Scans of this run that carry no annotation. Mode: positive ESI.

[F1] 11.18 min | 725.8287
117.091, 0.01
123.042, 0.02
137.059, 0.01
181.084, 0.02
186.124, 0.01
195.097, 0.01
197.079, 0.01
209.078, 0.01
211.096, 0.01
253.104, 0.01
255.120, 0.01
267.122, 0.01
329.156, 0.01
351.219, 0.01
380.248, 0.01
389.252, 0.01
409.267, 0.02
438.287, 0.02
438.788, 0.01
447.288, 0.01
467.309, 0.02
467.807, 0.01
496.330, 0.02
496.835, 0.01
505.336, 0.01
525.349, 0.01
525.849, 0.01
563.372, 0.01
621.417, 0.01
679.459, 0.01
685.434, 0.04
686.441, 0.03
722.231, 0.01
722.470, 0.01
722.724, 0.01
725.829, 1.00

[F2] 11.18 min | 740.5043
123.042, 0.03
137.057, 0.02
179.067, 0.01
179.112, 0.01
181.084, 0.01
193.083, 0.01
195.101, 0.02
197.078, 0.03
209.080, 0.02
221.116, 0.01
223.093, 0.01
237.111, 0.02
251.125, 0.01
253.106, 0.02
255.122, 0.02
267.120, 0.01
295.156, 0.01
311.145, 0.01
325.157, 0.01
329.157, 0.02
341.152, 0.01
367.173, 0.01
369.188, 0.01
381.191, 0.01
385.185, 0.02
403.193, 0.01
431.277, 0.01
433.272, 0.01
438.288, 0.01
438.788, 0.01
447.288, 0.01
489.323, 0.01
496.334, 0.01
737.500, 0.01
738.505, 0.01
740.504, 1.00

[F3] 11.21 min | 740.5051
123.042, 0.03
137.058, 0.02
165.055, 0.01
177.088, 0.01
179.070, 0.01
181.082, 0.01
183.063, 0.01
193.084, 0.01
195.099, 0.02
197.078, 0.02
209.077, 0.02
211.093, 0.01
221.116, 0.01
223.095, 0.01
237.110, 0.02
255.119, 0.02
267.122, 0.01
271.117, 0.01
295.151, 0.01
311.146, 0.01
323.145, 0.01
329.158, 0.02
341.156, 0.01
351.221, 0.01
381.193, 0.01
385.183, 0.02
403.193, 0.01
433.280, 0.01
447.294, 0.01
460.809, 0.01
467.312, 0.02
525.351, 0.01
679.458, 0.01
723.484, 0.01
737.503, 0.02
740.503, 1.00

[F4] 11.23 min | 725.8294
117.091, 0.01
123.042, 0.01
137.059, 0.01
175.134, 0.01
181.084, 0.01
197.077, 0.01
209.078, 0.01
211.094, 0.01
233.175, 0.01
237.112, 0.01
255.119, 0.01
329.157, 0.01
380.247, 0.01
389.250, 0.01
409.267, 0.01
409.769, 0.01
438.287, 0.02
438.786, 0.01
447.293, 0.01
467.309, 0.01
467.809, 0.01
496.330, 0.01
496.831, 0.01
505.334, 0.01
525.350, 0.01
525.851, 0.01
554.369, 0.01
563.371, 0.01
621.418, 0.01
679.464, 0.01
685.435, 0.02
686.439, 0.01
725.829, 1.00

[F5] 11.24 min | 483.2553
121.062, 0.44
123.041, 1.00
125.019, 0.18
137.058, 0.36
138.063, 0.17
164.078, 0.18
177.090, 0.33
179.068, 0.28
179.101, 0.22
181.084, 0.70
183.063, 0.23
193.082, 0.45
195.099, 0.50
197.078, 0.25
209.078, 0.39
221.116, 0.20
223.095, 0.35
235.094, 0.23
235.130, 0.30
237.109, 0.96
239.087, 0.19
249.110, 0.19
251.089, 0.19
251.123, 0.39
253.105, 0.20
255.121, 0.23
267.120, 0.22
277.142, 0.21
291.159, 0.18
293.170, 0.18
295.151, 0.33
351.178, 0.32
365.192, 0.21
481.236, 0.37
481.272, 0.36
483.255, 0.41

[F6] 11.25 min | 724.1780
117.091, 0.47
123.042, 0.51
175.133, 0.25
181.086, 0.36
186.126, 0.24
197.078, 0.48
237.109, 0.43
255.121, 0.28
313.199, 0.26
329.158, 0.33
351.225, 0.33
380.248, 0.55
389.251, 0.40
409.267, 0.76
409.770, 0.44
438.287, 0.72
438.792, 0.25
447.292, 0.41
467.308, 0.94
467.808, 0.46
496.327, 0.76
496.830, 0.46
505.334, 0.44
525.352, 0.56
554.369, 0.41
554.872, 0.27
563.379, 0.33
583.393, 0.30
621.415, 0.29
679.457, 0.53
685.435, 1.00
686.439, 0.44

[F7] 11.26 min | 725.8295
117.091, 0.01
123.042, 0.01
181.083, 0.01
186.123, 0.01
197.080, 0.01
380.246, 0.01
389.251, 0.01
409.266, 0.01
409.769, 0.01
438.288, 0.02
438.790, 0.01
447.296, 0.01
467.309, 0.02
467.807, 0.01
496.332, 0.01
496.832, 0.01
505.336, 0.01
525.351, 0.01
525.851, 0.01
554.373, 0.01
563.378, 0.01
621.418, 0.01
679.458, 0.01
685.440, 0.02
686.441, 0.01
725.830, 1.00

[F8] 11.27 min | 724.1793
117.091, 0.29
123.042, 0.57
137.058, 0.34
181.083, 0.33
193.084, 0.27
195.100, 0.28
209.079, 0.34
237.112, 0.27
255.120, 0.28
329.158, 0.41
371.241, 0.27
380.245, 0.50
380.748, 0.33
389.252, 0.43
403.199, 0.30
409.266, 0.73
409.770, 0.38
438.286, 0.76
438.788, 0.52
447.295, 0.55
467.309, 0.99
467.809, 0.36
496.333, 0.85
496.835, 0.46
505.334, 0.35
525.351, 0.74
525.848, 0.36
554.374, 0.44
563.374, 0.34
583.391, 0.30
621.416, 0.47
679.459, 0.52
685.436, 1.00
686.439, 0.32

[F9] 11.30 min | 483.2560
121.063, 0.24
123.042, 1.00
137.057, 0.18
138.064, 0.13
163.073, 0.14
177.089, 0.18
179.068, 0.24
179.105, 0.19
181.082, 0.42
183.062, 0.21
193.084, 0.41
195.100, 0.36
197.078, 0.21
207.102, 0.15
209.079, 0.39
221.113, 0.22
223.097, 0.29
235.094, 0.16
235.129, 0.22
237.110, 0.57
239.089, 0.14
251.125, 0.32
253.108, 0.18
253.140, 0.20
255.120, 0.33
265.104, 0.19
265.142, 0.17
267.122, 0.22
277.142, 0.24
279.156, 0.17
281.136, 0.14
283.114, 0.16
293.138, 0.24
295.151, 0.30
481.248, 0.29
483.255, 0.23

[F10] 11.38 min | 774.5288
123.042, 0.03
137.058, 0.02
181.084, 0.02
183.065, 0.02
193.085, 0.01
195.100, 0.02
197.079, 0.04
209.080, 0.02
211.095, 0.02
223.095, 0.01
237.109, 0.01
251.125, 0.02
253.106, 0.01
253.143, 0.01
255.120, 0.02
267.123, 0.01
269.138, 0.02
293.137, 0.01
295.153, 0.01
311.145, 0.01
329.160, 0.02
369.188, 0.01
387.202, 0.01
397.182, 0.01
399.196, 0.01
401.179, 0.01
403.196, 0.01
409.227, 0.01
511.329, 0.01
725.492, 0.01
725.826, 0.03
726.162, 0.02
726.494, 0.01
771.679, 0.01
772.637, 0.01
774.528, 1.00

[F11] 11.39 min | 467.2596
121.062, 0.17
123.043, 1.00
137.058, 0.32
153.053, 0.14
163.075, 0.20
177.090, 0.21
179.069, 0.14
179.103, 0.22
181.084, 0.62
183.063, 0.22
193.083, 0.39
195.098, 0.23
197.079, 0.17
207.101, 0.25
209.080, 0.33
221.114, 0.20
223.096, 0.34
235.132, 0.21
237.110, 0.33
251.089, 0.14
251.125, 0.15
253.105, 0.17
263.161, 0.14
265.104, 0.18
267.117, 0.22
277.145, 0.30
281.136, 0.16
283.116, 0.16
293.137, 0.21
295.152, 0.30
307.151, 0.15
335.188, 0.13
337.165, 0.20
465.233, 0.53
465.276, 0.27
467.256, 0.39

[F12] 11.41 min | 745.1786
123.043, 0.05
137.058, 0.03
175.135, 0.02
181.085, 0.02
193.082, 0.02
195.100, 0.02
197.080, 0.03
209.079, 0.02
211.094, 0.02
223.096, 0.02
237.110, 0.02
251.126, 0.01
255.121, 0.02
267.121, 0.02
311.144, 0.01
313.166, 0.02
329.158, 0.02
351.221, 0.02
353.159, 0.01
367.172, 0.01
385.183, 0.03
387.202, 0.02
409.267, 0.02
409.765, 0.01
425.213, 0.02
438.791, 0.02
443.227, 0.02
467.312, 0.01
554.368, 0.01
725.492, 0.03
725.827, 0.02
726.163, 0.01
743.390, 0.01
743.603, 0.02
743.645, 0.02
745.178, 1.00

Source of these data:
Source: Mus musculus
Instrument: maXis
Preparation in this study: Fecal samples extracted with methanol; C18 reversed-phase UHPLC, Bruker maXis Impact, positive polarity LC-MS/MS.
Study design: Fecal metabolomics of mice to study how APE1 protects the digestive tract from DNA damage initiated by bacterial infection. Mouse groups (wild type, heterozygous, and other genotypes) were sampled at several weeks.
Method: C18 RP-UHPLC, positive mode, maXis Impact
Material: feces
Extract: methanol
Project: SEED Mouse Fecal
